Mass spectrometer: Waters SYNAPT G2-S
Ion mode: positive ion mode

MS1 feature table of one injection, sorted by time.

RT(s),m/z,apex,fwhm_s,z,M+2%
43,170.045,2.4e3,8,-,-
43,152.071,2.4e3,5,-,-
43,156.102,2.3e3,5,-,-
43,166.087,2.2e3,5,-,-
43,280.139,2.2e3,3,-,-
43,332.160,2.1e3,3,-,-
43,126.092,2.1e3,4,-,-
43,219.134,2.1e3,6,-,-
43,137.071,2.0e3,4,-,-
43,128.108,1.9e3,7,-,-
43,491.087,1.7e3,6,-,-
43,240.134,1.5e3,4,-,-
43,198.038,1.4e3,7,-,-
43,242.113,1.4e3,4,-,-
43,232.118,1.3e3,16,-,-
43,184.097,1.1e3,4,-,-
43,241.082,1.1e3,22,-,-
43,239.103,1.0e3,3,-,-
43,203.103,9.4e2,4,-,-
43,108.044,8.3e2,16,-,-
43,214.107,7.0e2,19,-,-
43,240.087,6.8e2,11,-,-
43,183.077,6.4e2,25,-,-
43,251.103,5.0e2,8,-,-
43,198.112,4.0e2,7,-,-
44,138.055,5.4e3,5,-,-
44,290.124,5.2e3,7,-,-
44,424.182,5.1e3,3,-,-
44,142.086,4.6e3,4,-,-
44,244.118,3.6e3,4,-,-
44,393.100,2.9e3,6,-,-
44,442.192,2.5e3,4,-,-
44,200.092,2.2e3,4,-,-
44,127.087,2.2e3,11,-,-
44,243.098,1.9e3,3,-,-
44,226.070,1.8e3,10,-,-
44,507.062,1.8e3,6,-,-
44,137.060,1.7e3,10,-,-
44,319.162,1.6e3,5,-,-
44,272.114,1.6e3,6,-,-
44,394.074,1.5e3,6,-,-
44,246.134,1.3e3,6,-,-
44,381.118,1.2e3,3,-,-
44,453.126,1.2e3,9,-,-
44,230.102,1.0e3,14,-,-
44,168.078,8.7e2,9,-,-
44,307.096,8.7e2,6,-,-
44,274.092,8.4e2,12,-,-
44,271.129,5.2e2,12,-,-
45,364.063,6.9e3,3,-,-
45,144.066,4.3e3,4,-,-
45,314.037,3.4e3,3,-,-
45,156.087,2.3e3,6,-,-
45,408.052,2.2e3,11,-,-
45,275.070,2.0e3,3,-,-
45,102.055,1.7e3,7,-,-
45,353.085,1.6e3,4,-,-
45,188.092,1.3e3,9,-,-
45,288.108,8.1e2,10,-,-
45,314.109,7.8e2,10,-,-
45,187.072,7.4e2,9,-,-
45,245.060,5.7e2,8,-,-
45,348.128,5.5e2,9,-,-
46,136.062,8.7e3,5,-,-
46,383.049,8.3e3,4,-,-
46,179.118,5.8e3,3,-,-
46,241.130,5.6e3,3,-,-
46,533.220,3.7e3,5,-,-
46,122.060,3.6e3,4,-,-
46,162.058,3.1e3,4,-,-
46,208.064,3.0e3,4,-,-
46,264.054,2.5e3,3,-,-
46,134.060,2.0e3,4,-,-
46,246.109,1.8e3,5,-,-
46,112.040,1.8e3,8,-,-
46,124.076,1.6e3,6,-,-
46,146.081,1.4e3,5,-,-
46,244.129,1.1e3,13,-,-
46,153.066,7.5e2,14,-,-
47,230.114,6.6e3,8,1,-
47,224.091,5.7e3,6,-,-
47,210.113,4.1e3,3,-,-
47,127.061,3.0e3,4,-,-
47,110.035,2.9e3,3,-,-
47,231.146,1.6e3,9,-,-
47,172.061,1.6e3,6,-,-
47,148.061,1.5e3,10,-,-
47,226.119,1.2e3,12,-,-
47,230.139,8.6e2,9,-,-
47,139.003,6.5e2,9,-,-
47,286.090,5.4e2,6,-,-
47,305.122,5.1e2,13,-,-
47,432.186,4.6e2,7,-,-
48,276.090,8.5e3,5,-,-
48,126.055,7.2e3,6,-,-
48,159.077,6.8e3,5,-,-
48,316.103,4.4e3,5,-,-
48,327.011,3.9e3,4,-,-
48,312.112,3.4e3,6,-,-
48,113.071,3.1e3,5,-,-
48,334.113,2.5e3,4,-,-
48,201.087,2.4e3,5,-,-
48,220.129,2.3e3,5,-,-
48,115.087,2.2e3,5,-,-
48,246.098,1.9e3,6,-,-
48,135.006,1.8e3,4,-,-
48,246.042,1.1e3,7,-,-
48,209.092,9.5e2,17,-,-
48,303.118,5.2e2,8,-,-
49,158.129,5.8e3,6,-,-
49,171.113,4.7e3,6,-,-
49,165.065,4.2e3,7,-,-
49,430.198,4.1e3,5,2,-
49,122.024,4.0e3,5,-,-
49,135.030,3.6e3,8,-,-
49,227.103,3.4e3,12,-,-
49,443.116,3.2e3,5,-,-
49,203.139,2.8e3,6,-,-
49,262.092,2.8e3,5,-,-
49,274.103,2.8e3,8,-,-
49,370.073,2.5e3,4,-,-
49,199.108,2.4e3,6,-,-
49,459.088,2.2e3,5,-,-
49,140.119,1.5e3,6,-,-
49,227.091,1.4e3,5,-,-
49,136.040,1.0e3,12,-,-
49,243.134,6.2e2,8,-,-
49,297.107,5.3e2,6,-,-
49,206.048,5.1e2,13,-,-
51,184.108,8.1e3,7,-,-
51,261.094,7.0e3,5,-,-
51,217.118,4.8e3,6,-,-
51,275.161,2.9e3,5,-,-
51,313.140,2.8e3,7,-,-
51,253.082,2.6e3,4,-,-
51,242.064,2.4e3,7,-,-
51,166.050,2.1e3,7,-,-
51,140.034,2.1e3,5,-,-
51,204.087,2.0e3,6,-,-
51,189.123,2.0e3,5,-,-
51,186.022,1.8e3,7,-,-
51,210.077,1.5e3,9,-,-
51,220.063,1.3e3,13,-,-
51,212.092,1.3e3,5,-,-
51,199.021,1.1e3,7,-,-
51,275.125,1.0e3,7,-,-
51,320.097,9.8e2,7,-,-
51,177.056,7.5e2,6,-,-
51,249.054,7.5e2,6,-,-
51,372.129,6.6e2,6,-,-
51,159.029,6.0e2,10,-,-
51,232.027,4.8e2,6,-,-
51,241.035,4.2e2,9,-,-
51,205.119,3.5e2,10,-,-
52,314.124,8.6e3,5,1,-
52,180.052,5.5e3,4,-,-
52,167.071,5.4e3,5,-,-
52,326.124,5.3e3,4,-,-
52,383.095,5.2e3,3,-,-
52,399.069,4.0e3,5,-,-
52,184.060,3.7e3,7,-,-
52,617.242,3.7e3,5,-,-
52,256.082,3.5e3,5,-,-
52,138.092,2.9e3,3,-,-
52,244.118,2.5e3,5,1,-
52,227.066,2.5e3,3,-,-
52,198.087,1.8e3,8,-,-
52,326.091,1.5e3,8,-,-
52,253.119,1.5e3,5,-,-
52,257.114,1.4e3,11,-,-
52,135.045,8.7e2,9,-,-
52,264.090,7.2e2,6,-,-
52,149.061,5.7e2,8,-,-
52,160.043,5.6e2,7,-,-
52,237.124,5.2e2,14,-,-
52,197.128,4.7e2,8,-,-
52,423.083,4.5e2,8,-,-
53,220.083,3.8e3,5,-,-
53,233.113,3.4e3,9,-,-
53,170.045,3.1e3,3,-,-
53,164.057,3.0e3,5,-,-
53,210.038,2.4e3,3,-,-
53,124.040,2.3e3,6,-,-
53,260.077,1.1e3,7,-,-
53,194.067,1.1e3,5,-,-
53,152.081,1.1e3,7,-,-
53,366.141,1.1e3,7,-,-
53,437.131,7.0e2,6,-,-
53,305.081,4.8e2,8,-,-
54,216.033,7.9e3,3,-,-
54,213.124,5.8e3,11,-,-
54,156.066,5.2e3,4,-,-
54,169.061,4.2e3,3,-,-
54,264.054,3.9e3,4,-,-
54,225.086,3.9e3,4,-,-
54,180.102,3.5e3,7,-,-
54,152.035,3.4e3,3,-,-
54,214.120,3.2e3,8,-,-
54,284.024,2.9e3,5,-,-
54,197.093,2.8e3,4,-,-
54,143.082,2.7e3,5,-,-
54,343.162,2.6e3,3,-,-
54,200.038,2.4e3,4,-,-
54,179.081,2.3e3,9,-,-
54,156.981,2.2e3,4,-,-
54,100.076,2.1e3,7,-,-
54,227.140,2.0e3,6,-,-
54,218.047,1.8e3,5,-,-
54,226.107,1.6e3,4,-,-
54,354.080,1.4e3,4,-,-
54,201.124,8.8e2,7,-,-
54,292.102,8.0e2,9,-,-
54,290.068,7.0e2,10,-,-
54,350.181,6.9e2,4,-,-
54,256.118,5.6e2,16,-,-
54,110.072,4.2e2,8,-,-
55,160.076,8.3e3,4,-,-
55,261.145,6.8e3,4,1,-
55,315.166,5.2e3,3,-,-
55,275.008,3.2e3,4,-,-
55,329.145,2.8e3,5,-,-
55,143.034,1.7e3,3,-,-
55,223.021,1.4e3,3,-,-
55,195.026,1.2e3,4,-,-
56,297.058,6.2e3,4,-,-
56,229.118,5.0e3,4,-,-
56,191.037,4.9e3,4,-,-
56,208.063,4.2e3,4,-,-
56,119.017,3.9e3,4,-,-
56,269.111,3.8e3,5,-,-
56,338.087,3.8e3,4,-,-
56,187.108,3.5e3,5,-,-
56,286.140,2.8e3,4,-,-
56,169.097,2.5e3,5,-,-
56,124.076,2.3e3,4,-,-
56,158.082,2.2e3,8,-,-
56,183.113,2.1e3,6,-,-
56,398.069,2.0e3,7,-,-
56,242.066,1.8e3,4,-,-
56,145.050,1.8e3,4,-,-
56,343.063,1.7e3,4,-,-
56,270.109,1.5e3,9,-,-
56,176.092,1.5e3,5,-,-
56,141.103,1.3e3,3,-,-
56,198.124,8.9e2,6,-,-
56,488.176,8.8e2,5,-,-
56,230.047,8.3e2,7,-,-
56,359.038,7.8e2,7,-,-
56,319.101,7.3e2,7,-,-
56,259.093,6.5e2,9,-,-
56,241.117,5.1e2,4,-,-
57,314.092,6.6e3,3,-,-
57,348.071,5.0e3,5,-,-
57,256.093,3.9e3,4,-,-
57,163.062,3.8e3,3,-,-
57,136.062,3.0e3,6,-,-
57,259.075,2.0e3,4,-,-
57,288.118,1.7e3,10,-,-
57,483.086,1.6e3,4,-,-
57,228.085,1.5e3,4,-,-
57,181.098,1.4e3,6,-,-
57,196.097,1.4e3,6,-,-
57,370.073,1.3e3,3,-,-
57,371.058,1.1e3,4,-,-
57,162.077,1.0e3,7,-,-
57,180.065,9.2e2,14,-,-
57,310.099,8.9e2,9,-,-
57,327.069,7.8e2,4,-,-
57,266.088,4.8e2,10,-,-
58,421.085,3.0e3,5,-,-
58,258.109,2.1e3,3,-,-
58,226.119,1.8e3,6,-,-
58,370.173,1.6e3,3,-,-
58,515.209,1.1e3,4,-,-
58,148.076,1.1e3,5,-,-
58,317.171,1.0e3,6,-,-
58,141.018,8.4e2,5,-,-
58,465.074,7.0e2,5,-,-
58,224.103,6.8e2,8,-,-
58,176.072,3.9e2,6,-,-
59,128.071,7.6e3,5,-,-
59,526.127,7.2e3,4,-,-
59,304.103,7.0e3,4,-,-
59,211.108,2.8e3,4,-,-
59,266.070,1.2e3,6,-,-
59,159.066,1.0e3,6,-,-
59,548.109,7.5e2,5,-,-
59,224.056,6.7e2,4,-,-
59,206.083,5.8e2,8,-,-
59,260.114,5.2e2,13,-,-
59,277.084,4.8e2,9,-,-
60,122.060,8.7e3,6,-,-
60,133.032,5.3e3,4,-,-
60,303.992,3.5e3,3,-,-
60,185.093,3.0e3,4,-,-
60,215.139,2.8e3,3,-,-
60,198.075,2.6e3,4,-,-
60,167.082,2.1e3,4,-,-
60,194.081,1.8e3,4,-,-
60,149.071,1.5e3,4,-,-
60,282.011,1.0e3,3,-,-
60,241.119,9.5e2,3,-,-
60,423.091,8.9e2,11,-,-
60,112.076,8.2e2,5,-,-
60,270.096,7.6e2,14,-,-
60,274.091,6.6e2,3,-,-
60,289.047,4.6e2,8,-,-
60,192.032,3.5e2,6,-,-
61,442.098,4.5e3,4,-,-
61,168.029,3.8e3,4,-,-
61,244.154,2.6e3,3,-,-
61,104.071,2.5e3,3,-,-
61,132.102,1.9e3,4,-,-
61,210.076,1.4e3,4,-,-
61,196.059,9.3e2,3,-,-
61,156.114,8.9e2,5,-,-
61,311.135,8.2e2,6,-,-
61,298.095,6.4e2,8,-,-
61,160.097,6.3e2,7,-,-
61,488.198,4.5e2,4,-,-
61,186.057,3.6e2,7,-,-
62,130.087,5.0e3,5,1,-
62,172.097,4.7e3,4,-,-
62,413.105,3.7e3,4,-,-
62,126.092,3.3e3,4,-,-
62,223.144,2.7e3,4,-,-
62,225.124,2.6e3,4,-,-
62,237.087,2.4e3,3,-,-
62,154.086,2.0e3,4,-,-
62,298.091,1.1e3,5,-,-
62,313.052,1.0e3,3,-,-
62,179.118,8.2e2,4,-,-
62,314.067,5.5e2,6,-,-
62,128.107,4.5e2,6,-,-
63,151.061,5.2e3,3,-,-
63,146.060,3.4e3,4,-,-
63,170.093,2.6e3,4,-,-
63,185.043,1.9e3,4,-,-
63,311.124,1.9e3,4,-,-
63,142.123,1.3e3,4,-,-
63,107.050,1.2e3,5,-,-
63,140.035,8.1e2,5,-,-
63,402.143,6.9e2,4,-,-
63,298.975,5.9e2,7,-,-
63,332.077,5.0e2,14,-,-
64,659.112,4.5e3,5,-,-
64,348.068,2.9e3,5,-,-
64,174.056,2.7e3,4,-,-
64,287.074,2.6e3,5,-,-
64,134.027,2.6e3,5,-,-
64,215.103,1.7e3,5,-,-
64,169.061,1.5e3,4,-,-
64,267.096,1.4e3,6,-,-
64,176.038,1.2e3,7,-,-
64,272.113,9.5e2,7,-,-
64,492.254,6.6e2,6,2,-
64,111.042,5.3e2,10,-,-
64,472.205,4.4e2,8,-,-
64,325.109,3.8e2,10,-,-
64,201.124,3.7e2,7,-,-
65,135.030,3.9e3,7,-,-
65,346.054,3.3e3,5,-,-
65,186.076,2.8e3,7,-,-
65,616.257,2.6e3,5,-,-
65,144.066,1.9e3,7,-,-
65,110.035,1.3e3,5,-,-
65,202.108,1.1e3,4,-,-
65,296.159,5.6e2,6,-,-
67,158.081,4.1e3,5,-,-
67,108.045,3.9e3,5,-,-
67,132.102,3.5e3,5,-,-
67,110.060,3.0e3,5,-,-
67,168.066,2.5e3,6,-,-
67,422.195,2.2e3,4,-,-
67,122.024,1.5e3,7,-,-
67,229.064,1.3e3,8,-,-
67,119.035,1.3e3,7,-,-
67,407.115,1.3e3,9,-,-
67,262.092,9.7e2,6,-,-
67,259.129,9.4e2,8,-,-
67,135.056,6.1e2,5,-,-
67,189.125,5.3e2,11,-,-
67,244.081,5.0e2,11,-,-
67,149.023,4.2e2,14,-,-
67,284.076,4.1e2,5,-,-
67,272.123,3.8e2,11,-,-
68,195.077,4.5e3,6,-,-
68,303.113,3.3e3,3,1,-
68,114.067,2.5e3,6,-,-
68,260.197,1.8e3,6,-,-
68,343.161,1.8e3,5,-,-
68,125.071,1.5e3,7,-,-
68,261.096,1.2e3,5,-,-
68,244.130,1.1e3,6,-,-
68,250.074,8.4e2,6,-,-
68,514.083,6.9e2,9,-,-
68,143.035,4.6e2,6,-,-
68,199.071,3.5e2,8,-,-
69,271.140,5.4e3,4,-,-
69,104.071,1.9e3,7,-,-
